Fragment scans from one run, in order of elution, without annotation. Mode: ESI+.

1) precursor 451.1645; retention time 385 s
Dominant, 50-100% | 395.1035,451.1664
Major, 15-50% | 165.0310,175.0159,331.1299
Minor, 4-15% | 117.0110,147.0219,227.0471,275.0645,321.0280,332.1338,339.0396,377.0881,387.1946,396.1073,433.1531
Trace, 0-4% | 83.0501,397.1124

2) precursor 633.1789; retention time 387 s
Dominant, 50-100% | 633.1797
Major, 15-50% | 518.1370
Minor, 4-15% | 362.6687,413.0824,442.4556,457.2278,459.1247,472.1325,515.1584,532.1574,545.1611,571.2505,590.1544,592.1583,603.1666,603.6916,604.2101,612.7189

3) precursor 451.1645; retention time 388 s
Dominant, 50-100% | 395.1017,451.1626
Major, 15-50% | 165.0297,175.0169,275.0707,331.1274,339.0388,377.0997,396.1066
Minor, 4-15% | 227.0525,291.0891,332.1389,346.0219,353.2027,378.0930,387.1912,392.9284,435.1050

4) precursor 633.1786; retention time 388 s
Dominant, 50-100% | 633.1788
Major, 15-50% | 459.1262,460.1234,471.1108,472.1348,487.1280,516.1535,518.1390,531.1412,532.1534,542.1508,545.1454,571.0131,590.1587,591.1617,594.6608
Minor, 4-15% | 484.1387,603.6749

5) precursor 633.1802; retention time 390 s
Dominant, 50-100% | 633.1788
Major, 15-50% | 485.1342,487.1284,531.1483,532.1520,592.1640
Minor, 4-15% | 95.0874,458.1253,471.1248,472.1402,483.1254,486.1160,518.1369,533.1589,545.1753,574.1638,590.1583,595.0087

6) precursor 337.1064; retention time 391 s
Dominant, 50-100% | 337.1056
Major, 15-50% | 215.0628,246.9122,248.0781,254.8892,265.8964,278.8958,288.0722,295.8026,302.1777,335.2147
Minor, 4-15% | 140.9164,149.0104,251.8988,292.9169,305.0170,313.0364,320.9170

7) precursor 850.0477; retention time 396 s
Dominant, 50-100% | 808.0001
Major, 15-50% | 850.0498
Minor, 4-15% | 97.0673,104.1086,161.1348,175.9915,183.0571,227.9252,245.9380,299.9302,304.9745,390.1942,478.8234,506.0102,532.2964,675.9682,749.1880,808.9958

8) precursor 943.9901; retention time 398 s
Dominant, 50-100% | 943.9898
Major, 15-50% | 444.9874
Minor, 4-15% | 137.0518,207.1313,290.8415,335.8429,381.8907,384.9887,436.7614,486.7834,660.0419,662.5318,679.9459,680.6093,725.9910,756.0912,761.7249,835.9586

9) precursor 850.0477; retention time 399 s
Dominant, 50-100% | 807.9952
Major, 15-50% | 809.0022
Minor, 4-15% | 175.9936,191.0690,228.9109,234.0536,234.9650,261.8895,289.0748,322.9828,335.1849,523.9632,551.8707,675.9732,706.5599,782.8876,809.9997,850.0361

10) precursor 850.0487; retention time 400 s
Dominant, 50-100% | 807.9945
Major, 15-50% | 808.9988,850.0434
Minor, 4-15% | 83.0477,92.0291,227.9232,228.9097,245.9364,342.0342,342.9401,370.9786,408.0489,563.9583,624.1740,655.9655,675.9681,769.8953,837.3551

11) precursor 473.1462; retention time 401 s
Dominant, 50-100% | 473.1456
Major, 15-50% | 409.1699
Minor, 4-15% | 179.0233,410.1686,420.9566,471.1373
Trace, 0-4% | 208.0144,237.1184,275.0874,330.1405,345.8385,357.9432,373.1213,383.0395,384.9588,397.1069,429.8164,471.1182

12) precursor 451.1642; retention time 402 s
Dominant, 50-100% | 451.1632
Major, 15-50% | 175.0160,331.1293,393.0877,395.0994
Minor, 4-15% | 83.0496,135.0219,163.0173,229.0567,332.1317,337.0242,339.0408,377.0895,387.1945,394.0914,433.1586,449.1486
Trace, 0-4% | 388.1976

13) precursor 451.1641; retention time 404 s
Dominant, 50-100% | 451.1662
Major, 15-50% | 331.1321,337.0259,377.0942,387.1961,393.0854,395.0972,433.1524
Minor, 4-15% | 117.0108,138.9756,175.0168,179.0160,240.0060,275.0772,325.2517,363.0440,367.2116,394.0652

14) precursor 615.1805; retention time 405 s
Dominant, 50-100% | 615.1777
Major, 15-50% | 497.1475,498.1547
Minor, 4-15% | 181.1233,224.0301,247.1278,303.0280,309.1897,355.2188,388.9603,411.3721,424.4791,481.5076,482.1231,500.1324,518.3174,557.1722,603.5197

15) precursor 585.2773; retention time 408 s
Dominant, 50-100% | 585.2737
Minor, 4-15% | 123.0848,251.0887,287.0127,290.9204,344.0432,383.2441,396.6797,456.1000,467.2927,531.2471,532.2356,541.0041,549.2581,567.2654,572.2125
Trace, 0-4% | 290.8612,335.2535

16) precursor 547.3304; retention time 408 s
Dominant, 50-100% | 395.3291,413.3432,493.2970,511.3073
Major, 15-50% | 377.3231,396.3313,414.3448,431.3528,432.3660,475.2857,494.3054,512.3104,513.3123,526.5040
Minor, 4-15% | 171.1174,254.1980,476.2935,526.9971

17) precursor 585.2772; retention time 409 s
Dominant, 50-100% | 585.2755
Major, 15-50% | 567.2694,583.3086
Minor, 4-15% | 132.9655,177.1115,247.9398,253.1382,296.8867,305.8982,344.9735,394.8743,469.2975,475.9217,497.2850,505.4591,517.8867,520.1455,541.0618

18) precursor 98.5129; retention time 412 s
Dominant, 50-100% | 87.0063,96.0088
Major, 15-50% | 86.5065,95.5121
Minor, 4-15% | 98.5092

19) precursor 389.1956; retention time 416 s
Dominant, 50-100% | 389.1926
Major, 15-50% | 167.0701
Minor, 4-15% | 125.0230,129.0530,131.0036,139.0100,157.0096,196.0001,200.1563,215.0955,217.1265,223.0567,235.1051,239.0558,241.0678,297.1409,315.1454,346.9632

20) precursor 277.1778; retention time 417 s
Dominant, 50-100% | 277.1785
Minor, 4-15% | 75.0168,87.0442,128.9828,133.0646,142.0741,155.0538,156.0781,171.0401,174.9846,186.9310,195.8687,196.0720,204.0918,215.1057,222.1039,255.9919,261.2165

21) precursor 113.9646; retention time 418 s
Dominant, 50-100% | 113.9638
Major, 15-50% | 87.9941,90.9495,91.0024,100.0082,100.0298,101.0056
Minor, 4-15% | 81.9964,87.0470,91.9991,93.0001

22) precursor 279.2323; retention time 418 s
Dominant, 50-100% | 80.9486,100.0848,151.1160,165.8964,177.1628,196.8565,197.0829,205.1949,218.9358,230.0332,245.2088,251.0143,259.9850,262.0908,263.1596,265.1669,269.9864,275.0748

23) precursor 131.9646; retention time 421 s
Dominant, 50-100% | 121.9673
Minor, 4-15% | 86.1021,90.9044,103.9570,113.9658,116.9968,120.0264,122.0222,122.9713,131.9618
Trace, 0-4% | 106.0360

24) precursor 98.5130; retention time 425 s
Dominant, 50-100% | 87.0051
Major, 15-50% | 78.0014,81.9605,96.0127
Minor, 4-15% | 86.0077

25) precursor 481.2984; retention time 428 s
Dominant, 50-100% | 383.3335
Major, 15-50% | 133.1040,135.1173,173.1322,271.2036,271.2362,304.9008,365.3193,366.3217,383.2949,384.3371,429.8455,463.2973,481.2941
Minor, 4-15% | 168.0586,277.2564,369.7686,476.0698

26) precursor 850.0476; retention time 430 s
Dominant, 50-100% | 437.1935
Major, 15-50% | 438.1984,808.0004
Minor, 4-15% | 119.0853,415.2117,809.0043,850.0358
Trace, 0-4% | 810.0203

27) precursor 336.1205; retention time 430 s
Dominant, 50-100% | 336.1219
Minor, 4-15% | 131.0012,160.0880,168.9358,182.9795,203.0340,225.1430,226.9411,227.0690,237.0768,239.0866,240.0829,252.1528,254.8590,291.0684,298.1076,301.1321,317.0673

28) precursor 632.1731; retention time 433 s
Dominant, 50-100% | 632.1711
Major, 15-50% | 99.9861,241.0275,306.9049,321.0317,350.1868,436.8891,441.0714,454.9589,494.9861,500.1367,512.1647,513.1332,517.1357,544.7870,553.2503,588.1662,614.5193

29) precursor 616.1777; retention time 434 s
Dominant, 50-100% | 498.1491,557.1586,616.1766
Major, 15-50% | 497.1416,558.1693
Minor, 4-15% | 182.9644,229.9243,314.1447,483.1170,499.1543,500.1438,559.1648,614.1705
Trace, 0-4% | 227.9225,274.9358,340.1819,495.1478,507.1983

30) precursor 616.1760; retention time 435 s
Dominant, 50-100% | 616.1754
Major, 15-50% | 498.1493,557.1643
Minor, 4-15% | 497.1419,499.1568,558.1678,614.1845
Trace, 0-4% | 468.0984,481.1238,482.1200,483.1238,484.1279,495.1391,496.1494,500.1530,542.1344,555.1689,559.1633

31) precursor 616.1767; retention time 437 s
Dominant, 50-100% | 616.1773
Major, 15-50% | 498.1489,557.1630
Minor, 4-15% | 497.1415,499.1523,558.1661,614.1819
Trace, 0-4% | 468.1003,483.1252,484.1302,495.1402,496.1456,500.1636,555.1694,559.1681

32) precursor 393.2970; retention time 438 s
Dominant, 50-100% | 393.2942
Major, 15-50% | 224.1104,291.1104,294.1476,304.9497,335.2256,349.1563
Minor, 4-15% | 98.9872,172.0725,193.9935,197.9775,215.8002,218.9787,227.1551,259.9209,261.0741,367.8679,370.0396

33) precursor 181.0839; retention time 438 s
Dominant, 50-100% | 181.0845
Major, 15-50% | 97.9910,138.0815,139.9215,141.9600,148.9792,157.9365,157.9781,159.7976,159.9680,175.0433
Minor, 4-15% | 107.0833,123.0411,123.0837,129.9795,158.9776,159.0172,163.0600

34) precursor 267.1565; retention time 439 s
Dominant, 50-100% | 137.1307,169.0474,184.9875,202.0107,204.8363,221.1649,222.1124,230.0743,245.0684,263.0794
Major, 15-50% | 83.0881,104.1067,130.9870,177.0109,184.1119,242.8878,244.0566,248.9565

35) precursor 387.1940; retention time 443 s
Dominant, 50-100% | 175.0167,331.1319,387.1935
Major, 15-50% | 83.0496,332.1381
Minor, 4-15% | 119.9775,159.0049,176.0222,225.0443,228.0485,228.9684,249.0914,257.0787,275.0707,331.1811,333.1405,335.0549,369.6951

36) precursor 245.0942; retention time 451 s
Dominant, 50-100% | 135.0831
Major, 15-50% | 98.9745,116.9877,124.9929,133.0994,143.0035,154.0554,156.0444,160.0510,169.0549,173.0119,178.0574,191.0525,197.9960,203.1294,214.0793,227.0791,236.0904

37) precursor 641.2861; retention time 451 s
Dominant, 50-100% | 434.1828
Major, 15-50% | 166.0382,300.1102,367.1486,367.6526,434.6845,435.6820,437.1920
Minor, 4-15% | 119.0849,129.0524,167.9113,185.0150,218.9803,281.1702,327.1324,345.1368,438.1979,552.1375

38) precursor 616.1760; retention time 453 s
Dominant, 50-100% | 498.1487,614.1605,616.1733
Major, 15-50% | 499.1498,526.1382,557.1621,572.1503
Minor, 4-15% | 227.9327,437.1960,483.1180,485.1469,496.1401,497.1349,512.1212,528.1513,558.1665,559.1727,573.1606

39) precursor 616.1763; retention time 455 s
Dominant, 50-100% | 614.1641,616.1710
Major, 15-50% | 498.1495,499.1553,513.1393,526.1508,557.1675,572.1525,573.1545,586.1631
Minor, 4-15% | 455.1026,483.1260,484.1277,497.1508,554.1357,556.1572,558.1570,559.1620

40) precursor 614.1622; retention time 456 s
Dominant, 50-100% | 572.1500,614.1589
Major, 15-50% | 437.2007,483.1287,496.1262,497.1405,498.1480,499.1572,526.1474,527.1525,557.1664,558.1671,573.1531
Minor, 4-15% | 438.1998,482.1136,514.1406,528.1550,559.1665

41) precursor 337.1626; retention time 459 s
Dominant, 50-100% | 337.1621
Trace, 0-4% | 75.9025,123.1166,125.0374,168.0478,174.8777,181.0460,185.9509,186.9813,212.8733,215.0262,257.0476,259.7375,277.0428,278.1442,290.1043,331.2099,335.2293

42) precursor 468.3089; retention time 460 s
Dominant, 50-100% | 184.0730,468.3020
Major, 15-50% | 86.1000,104.1048,215.0186,276.1591,408.2412
Minor, 4-15% | 186.0826,197.9620,210.1819,305.1048,319.1453,354.9357,363.3894,365.1142,403.3101,446.0824,466.2774

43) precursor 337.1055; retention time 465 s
Dominant, 50-100% | 337.1026
Minor, 4-15% | 110.1063,116.9336,133.0629,139.0072,173.0106,205.2071,208.9216,209.0551,227.0530,229.8716,238.9618,245.9125,263.1671,265.1325,274.0904,286.9712,291.0175

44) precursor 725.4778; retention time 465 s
Dominant, 50-100% | 228.1999
Major, 15-50% | 126.0231,161.1334,227.1783,229.1996,337.2521,356.2843,437.1935,480.2817,725.4781
Minor, 4-15% | 119.0841,162.1409,175.1481,318.0797,321.9306,365.1685,462.2606,463.2534

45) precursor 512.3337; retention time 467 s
Dominant, 50-100% | 184.0739,512.3337
Major, 15-50% | 104.1071
Minor, 4-15% | 98.9750,124.9985,149.0167,185.0805,216.0663,246.9823,249.0808,269.0157,298.1815,349.1236,359.1758,438.1967,465.0005,498.2030,510.7736

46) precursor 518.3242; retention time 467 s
Dominant, 50-100% | 104.1084,518.3180
Major, 15-50% | 126.0241,184.0739,500.3107,507.5147,509.2805
Minor, 4-15% | 175.0224,228.1800,250.1335,315.0854,424.7232,429.1751,483.1199,496.9563,512.7343,515.3870,515.6214

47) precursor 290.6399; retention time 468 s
Dominant, 50-100% | 173.0965,201.0921
Major, 15-50% | 86.0983,104.1061,184.0760
Minor, 4-15% | 106.0777,117.0686,129.0728,145.1010,151.0105,157.0172,158.0383,159.1227,180.9602,217.0832,223.1183,240.0979,275.0589

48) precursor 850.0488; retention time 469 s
Dominant, 50-100% | 808.0020
Major, 15-50% | 437.1932,809.0138
Minor, 4-15% | 182.9676,192.9311,227.9255,228.9147,256.9767,369.1086,394.6880,431.9517,438.2026,472.2731,612.0629,717.0671,782.0604,816.8616,850.0496

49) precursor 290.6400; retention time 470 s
Dominant, 50-100% | 173.0961,201.0916
Major, 15-50% | 123.0867,143.0850,220.0577,222.0938,225.9533,247.1178,248.9759,252.9705,267.0266,273.0067
Minor, 4-15% | 135.1144,174.9681,183.0342,189.0643,194.9593,229.1042

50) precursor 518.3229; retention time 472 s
Dominant, 50-100% | 104.1083,184.0728,516.2996
Major, 15-50% | 145.0164,285.1003,312.0038,385.1477,434.8759,457.2314,458.2331,497.1153,498.4976,507.4907
Minor, 4-15% | 309.0084,326.1379,386.6933,388.0093,397.9741

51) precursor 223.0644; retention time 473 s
Dominant, 50-100% | 223.0619
Major, 15-50% | 183.1694,191.0098,209.0125
Minor, 4-15% | 84.9623,111.9800,123.0455,141.9167,141.9614,155.0288,157.9331,162.9662,182.9496,188.9603,189.1304,205.0410,207.0259,210.0075

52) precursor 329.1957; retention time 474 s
Dominant, 50-100% | 181.0493
Major, 15-50% | 109.0665,153.0549,199.0652,255.1284
Minor, 4-15% | 80.9487,97.0668,107.0485,123.1237,137.0614,139.0437,154.0654,182.0536,242.9857,245.0387,256.1503,262.0323,276.8760

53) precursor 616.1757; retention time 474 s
Dominant, 50-100% | 616.1792
Major, 15-50% | 174.1113,183.9514,245.9370,247.9330,248.9148,393.2029,497.1464,498.1455,510.1526,540.0115,557.1509,558.1748,572.1573,573.1419,574.1561,587.1339,614.1675

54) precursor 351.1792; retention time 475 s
Dominant, 50-100% | 351.1780
Minor, 4-15% | 98.9871,131.0008,143.9984,146.0469,183.9988,203.0544,207.9650,217.1543,231.0424,240.9383,249.0687,306.9673,328.0226,331.2974,332.3831,334.0170,349.1794

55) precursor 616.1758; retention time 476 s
Dominant, 50-100% | 498.1448,616.1705
Major, 15-50% | 246.0143,248.9888,267.9374,269.9373,311.9515,350.0753,351.2161,447.0280,497.1418,499.1566,526.1625,557.1627,558.1638,572.1559,586.1600,614.1631

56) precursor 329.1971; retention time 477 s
Dominant, 50-100% | 181.0502
Major, 15-50% | 109.0652,255.1214,311.1850
Minor, 4-15% | 111.0805,135.0471,153.0574,182.0535,199.0575,200.0619,223.0184,237.1187,248.9263,250.0571,256.1232,265.0987,284.8537
Trace, 0-4% | 212.9644

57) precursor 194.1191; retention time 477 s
Dominant, 50-100% | 194.1175
Major, 15-50% | 107.9610,135.0440,151.9467
Minor, 4-15% | 83.9342,84.9606,106.0658,116.9694,125.9725,131.0022,138.0630,139.9712,147.9966,170.0905,171.0852,181.9043,185.0213,188.9278

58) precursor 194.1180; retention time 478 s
Dominant, 50-100% | 194.1167
Major, 15-50% | 167.0712
Minor, 4-15% | 100.9398,107.9640,109.9611,121.0268,124.9666,131.8860,133.0198,135.0432,149.9403,150.1021,152.0633,152.9825,153.9572,169.9626,170.9612,184.1078

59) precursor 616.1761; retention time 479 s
Dominant, 50-100% | 616.1791
Major, 15-50% | 497.1421,498.1505,557.1643,572.1556,614.1667
Minor, 4-15% | 226.9180,229.9233,326.0955,333.1432,393.9714,478.4772,483.1504,514.1649,526.1390,528.1513,558.1658,586.1647

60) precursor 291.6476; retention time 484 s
Dominant, 50-100% | 104.1095,240.0989
Major, 15-50% | 107.0895,118.9203,124.9984,158.0432,162.9471,165.0189,167.0484,184.0817,197.0053,198.0610,239.0432,242.1024,249.1822,253.1012,273.0057,290.1274

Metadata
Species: Mus musculus
MS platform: maXis 4G
This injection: dose: undiluted; material: peripheral blood plasma; setting: germ-free; extract: methanol
Title: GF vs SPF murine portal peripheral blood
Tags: blood, mouse, bile acids, portal, peripheral, SPF
